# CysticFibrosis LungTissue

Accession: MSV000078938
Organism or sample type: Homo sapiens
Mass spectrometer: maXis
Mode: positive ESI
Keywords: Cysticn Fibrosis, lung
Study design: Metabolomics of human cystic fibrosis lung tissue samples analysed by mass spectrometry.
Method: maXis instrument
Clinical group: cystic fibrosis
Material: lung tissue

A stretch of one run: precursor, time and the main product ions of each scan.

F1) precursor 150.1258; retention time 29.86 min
150.128	67
142.983	4
137.112	3
136.108	13
135.976	4
135.105	100
134.940	11
134.096	39
134.015	4
132.076	3
129.996	3
128.048	4
123.094	4
121.088	9
120.079	14
116.967	4
116.927	10
110.975	4
105.056	4
50.995	4

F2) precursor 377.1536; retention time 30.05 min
377.157	56
338.884	12
329.879	8
320.879	9
310.864	6
308.909	10
299.920	8
290.895	11
285.083	6
282.894	6
277.108	11
276.077	16
273.875	6
272.895	13
264.074	7
219.140	6
215.077	7
206.074	10
199.022	100
181.014	9
137.063	7
110.016	7

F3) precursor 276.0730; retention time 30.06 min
261.928	6
259.965	11
259.074	6
257.968	23
254.957	8
254.109	7
252.964	19
251.094	9
236.947	14
235.948	14
234.951	100
219.929	6
218.945	7
217.945	8
216.942	46
212.924	11
200.939	6
198.932	39
180.945	14
162.944	8
134.945	6
110.983	6

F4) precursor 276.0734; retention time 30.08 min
258.963	17
258.937	8
257.965	36
252.963	19
251.013	9
244.730	11
239.945	8
236.947	24
235.952	10
234.952	100
232.925	8
230.922	12
218.936	8
216.943	39
201.069	9
199.960	14
199.000	8
198.930	35
198.058	9
194.044	10
186.992	8
147.047	8

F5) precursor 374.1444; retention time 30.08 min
351.035	10
307.115	10
305.103	11
287.099	11
285.082	69
278.066	12
277.078	14
276.076	100
267.072	28
263.092	16
258.078	10
254.086	10
215.077	25
206.070	17
205.018	18
199.020	65
197.066	12
196.014	22
189.007	10
181.007	12
170.995	15
141.020	23

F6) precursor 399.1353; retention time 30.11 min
399.139	100
378.863	7
375.854	6
364.361	6
342.024	12
339.902	7
338.873	11
322.914	7
322.056	13
308.900	7
271.911	6
265.964	7
261.924	7
242.933	8
221.924	6
215.099	6
213.947	12
199.050	6
196.952	7
186.905	6
177.166	7
132.990	14

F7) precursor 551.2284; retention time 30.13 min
411.128	6
374.652	17
374.147	43
373.096	6
365.141	6
305.103	6
294.085	26
287.083	8
286.086	11
285.081	100
284.031	9
276.076	34
267.069	11
264.077	9
232.997	9
215.075	20
214.988	9
206.072	16
197.063	6
196.014	6
187.006	7
141.019	9

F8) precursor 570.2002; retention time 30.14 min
481.131	20
402.129	100
401.072	13
399.123	12
393.120	27
370.943	12
335.113	12
334.128	12
322.069	19
304.050	12
284.055	13
282.061	11
273.049	12
261.052	13
254.937	13
243.051	13
213.019	12
205.980	12
202.005	12
192.990	14
180.003	15
152.991	12

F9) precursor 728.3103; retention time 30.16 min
551.741	9
551.233	10
462.662	8
462.165	16
411.137	9
378.160	16
377.156	85
375.152	16
374.652	36
374.150	100
373.099	22
294.087	9
285.081	47
276.076	29
267.071	13
264.078	12
215.075	13
206.073	10
199.021	35
196.015	8
187.009	14
141.018	7

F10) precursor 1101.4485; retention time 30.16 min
924.379	16
749.292	12
748.287	43
747.790	28
747.289	100
570.169	13
569.155	70
551.145	44
479.129	22
429.147	20
411.138	11
409.031	12
402.128	49
399.135	12
395.129	11
393.126	28
391.018	45
373.010	15
349.005	25
331.998	11
330.995	20
303.004	12

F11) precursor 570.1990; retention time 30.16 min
481.651	15
481.146	20
404.131	23
403.130	20
402.131	100
395.120	14
394.116	15
393.121	76
392.064	12
370.951	15
313.065	14
300.072	14
293.063	16
278.058	15
276.067	12
273.052	14
252.049	13
230.928	12
229.012	14
202.000	15
188.989	17
152.985	12

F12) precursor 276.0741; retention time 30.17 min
257.967	10
253.954	5
252.962	17
245.069	4
243.909	4
236.954	10
235.954	11
234.951	100
219.073	5
217.943	9
216.941	38
208.985	4
201.120	4
198.930	43
198.045	5
198.006	5
196.949	6
182.020	5
173.064	5
171.051	4
159.050	5
144.980	8

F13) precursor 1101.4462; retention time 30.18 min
1101.452	25
924.879	11
924.358	13
749.284	13
748.285	37
747.799	18
747.284	100
570.156	19
569.151	43
551.142	22
509.136	17
481.139	11
411.135	21
402.122	64
394.129	12
393.120	29
391.019	26
349.011	16
330.998	21
321.009	10
303.007	15
275.009	17

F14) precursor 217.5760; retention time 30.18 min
215.078	100
206.069	41
205.064	10
198.988	11
197.062	21
193.009	9
184.084	11
178.137	12
177.070	12
175.077	12
173.027	12
169.066	12
165.051	8
163.117	13
147.086	9
135.077	9
128.985	8
121.067	9
121.042	8
110.976	9
107.049	9
105.072	16

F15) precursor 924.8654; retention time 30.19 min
923.006	25
922.189	6
922.009	100
748.301	7
747.780	11
747.290	14
571.199	7
570.712	10
570.204	18
481.138	8
411.123	5
403.120	5
402.128	35
399.126	7
395.112	7
394.132	4
393.118	21
384.123	4
371.063	5
351.125	4
322.063	5
313.065	5

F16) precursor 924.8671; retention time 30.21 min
923.012	26
922.006	100
881.196	4
749.287	7
747.786	12
747.283	9
571.205	5
570.707	9
570.200	16
565.942	7
534.177	5
490.948	5
481.130	6
402.125	34
399.150	7
393.667	9
393.116	9
392.048	5
350.153	5
350.118	6
341.101	5
304.058	7

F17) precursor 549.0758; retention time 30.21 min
411.130	7
374.149	42
373.095	7
365.142	8
351.064	8
305.104	8
294.087	28
286.084	9
285.082	100
284.030	7
276.076	25
267.068	11
264.074	11
254.081	6
215.076	23
214.984	7
206.070	8
197.062	6
196.009	7
187.000	8
165.013	7
141.018	12

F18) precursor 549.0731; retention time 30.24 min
374.147	54
369.086	10
365.142	14
364.088	15
306.974	10
294.085	21
288.972	12
286.082	12
285.734	15
285.080	100
276.080	36
275.021	11
268.949	12
267.071	15
265.079	12
264.066	18
215.074	19
214.992	12
206.071	13
197.069	14
141.020	12
115.036	14

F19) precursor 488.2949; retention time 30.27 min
488.297	100
482.893	12
470.287	10
464.873	23
447.866	13
446.866	28
430.853	10
429.843	17
428.856	50
413.270	14
412.838	16
410.840	21
392.836	33
375.814	10
374.821	27
368.888	24
350.877	29
332.865	25
314.857	22
296.863	11
174.989	9
158.994	10

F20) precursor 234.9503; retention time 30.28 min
234.952	31
221.056	8
219.068	13
217.093	9
216.944	14
215.075	100
214.911	11
212.973	12
206.072	20
198.926	8
197.063	15
191.946	7
177.126	7
177.090	9
174.936	7
163.112	14
159.077	8
149.096	7
143.004	8
110.975	13
107.051	10
98.973	9

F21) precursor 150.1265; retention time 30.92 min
150.128	53
136.106	6
135.105	100
134.941	4
134.095	25
132.970	2
130.008	2
128.055	3
124.971	3
121.091	6
120.081	12
116.934	3
110.012	2
107.965	3
107.070	5
104.047	5
94.083	3
88.953	3

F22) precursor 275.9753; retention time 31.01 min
266.909	5
261.923	6
260.920	5
257.969	17
254.959	6
252.960	21
251.905	4
241.952	5
236.942	12
235.948	7
234.952	100
232.925	6
230.929	7
216.941	35
214.919	14
212.925	6
199.928	7
198.931	54
197.997	5
158.927	5
156.894	4
134.942	8

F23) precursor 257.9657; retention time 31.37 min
257.965	23
252.951	21
250.937	11
248.942	12
236.946	22
235.948	10
234.950	100
232.928	11
231.926	10
230.936	9
218.938	10
217.952	14
216.940	44
214.921	12
212.925	18
199.927	13
198.928	67
194.923	13
164.924	10
158.931	21
124.976	9
106.959	11

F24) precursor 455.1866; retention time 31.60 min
455.186	100
433.486	9
421.152	10
416.853	15
412.175	9
407.816	9
398.862	10
396.892	13
388.834	9
377.835	10
377.351	9
376.836	8
366.344	10
357.840	8
336.877	10
327.870	10
325.882	8
319.840	10
313.339	9
304.870	9
282.864	9
228.929	9

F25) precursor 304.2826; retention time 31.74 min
304.284	100
289.906	10
280.248	7
263.909	9
262.925	7
260.923	7
257.269	11
256.264	35
242.906	8
238.908	7
236.905	7
231.942	7
227.884	7
224.904	7
221.858	7
216.885	7
215.886	13
206.890	7
186.921	7
158.957	7
118.090	14
71.004	7

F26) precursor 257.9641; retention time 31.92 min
256.139	8
252.954	27
248.935	8
236.949	29
235.956	16
234.948	100
232.927	11
230.926	9
229.934	8
224.893	8
219.929	9
218.933	8
217.943	9
216.938	57
212.916	13
206.893	8
202.937	10
199.932	11
198.930	50
158.926	15
142.985	9
140.917	13

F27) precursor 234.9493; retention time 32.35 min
234.953	100
232.932	27
216.941	44
212.919	25
209.951	16
208.924	12
205.930	15
204.931	15
202.951	20
201.948	19
200.947	38
199.929	17
198.930	64
196.940	20
193.945	29
191.940	22
182.935	26
180.914	19
173.930	15
161.960	16
158.927	17
140.915	13

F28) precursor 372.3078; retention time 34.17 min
372.313	100
356.886	8
355.886	21
354.886	46
346.870	8
336.868	10
329.900	10
327.864	8
322.883	8
320.887	8
319.862	11
318.872	20
313.237	12
311.880	9
310.902	10
304.879	9
290.899	8
144.103	31
134.942	7
109.097	8
95.087	9
48.934	7

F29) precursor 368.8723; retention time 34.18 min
368.876	44
352.879	56
347.896	50
344.204	53
329.319	57
327.878	61
321.875	52
320.911	33
318.915	55
316.954	51
308.886	52
293.890	50
290.897	100
288.905	53
262.907	41
211.960	52
193.944	47
144.098	80

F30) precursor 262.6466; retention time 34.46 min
260.965	27
258.911	35
254.147	100
253.798	27
245.137	57
237.954	37
236.940	34
227.136	27
213.162	31
205.024	36
198.948	38
198.923	44
195.118	28
187.155	27
185.909	27
175.148	33
166.048	29
137.100	26
131.999	29
121.101	28
113.984	73
91.871	27
